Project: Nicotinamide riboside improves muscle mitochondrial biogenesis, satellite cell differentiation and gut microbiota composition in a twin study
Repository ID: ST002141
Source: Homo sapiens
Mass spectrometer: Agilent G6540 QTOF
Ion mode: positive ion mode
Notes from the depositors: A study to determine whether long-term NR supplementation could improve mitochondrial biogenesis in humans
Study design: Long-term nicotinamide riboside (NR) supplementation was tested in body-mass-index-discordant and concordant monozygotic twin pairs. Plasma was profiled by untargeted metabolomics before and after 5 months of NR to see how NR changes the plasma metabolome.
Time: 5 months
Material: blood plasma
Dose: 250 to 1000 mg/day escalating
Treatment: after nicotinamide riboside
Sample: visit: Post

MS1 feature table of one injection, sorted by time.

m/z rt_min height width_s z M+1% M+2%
227.176 5.97 7.5e2 20 - - -
189.088 5.97 5.8e2 4 - - -
565.567 5.97 5.2e2 28 - - -
322.285 5.97 4.9e2 10 - - -
209.139 5.97 4.7e2 7 - - -
114.056 5.97 4.7e2 11 - - -
183.113 5.97 4.4e2 9 - - -
178.105 5.97 4.3e2 5 - - -
237.169 5.98 1.4e3 13 - - -
193.143 5.98 8.7e2 37 - - -
336.316 5.98 8.1e2 9 - - -
170.127 5.98 5.2e2 9 - - -
572.233 5.98 5.2e2 14 - - -
363.308 5.98 4.1e2 9 - - -
565.563 5.98 4.1e2 6 - - -
111.091 5.98 3.9e2 4 - - -
164.029 5.99 1.6e3 4 - - -
56.049 5.99 1.3e3 4 - - -
132.102 5.99 1.2e3 38 - - -
384.348 5.99 1.1e3 10 - - -
157.133 5.99 4.7e2 25 - - -
409.369 5.99 4.4e2 7 - - -
299.052 5.99 4.4e2 3 - - -
156.113 5.99 3.7e2 9 - - -
392.287 6.00 9.6e2 9 - - -
171.076 6.00 8.3e2 10 - - -
189.122 6.01 6.1e2 2 - - -
210.159 6.01 5.9e2 16 - - -
416.145 6.01 5.8e2 21 - - -
702.535 6.01 4.1e2 44 - - -
129.102 6.02 1.0e3 7 - - -
112.076 6.02 9.0e2 3 - - -
336.321 6.02 6.8e2 12 - - -
497.422 6.02 6.0e2 22 - - -
584.473 6.02 5.3e2 23 - - -
149.023 6.02 5.1e2 10 - - -
213.065 6.02 5.0e2 6 - - -
196.121 6.02 4.3e2 4 - - -
541.449 6.02 4.3e2 18 - - -
358.091 6.02 4.0e2 8 - - -
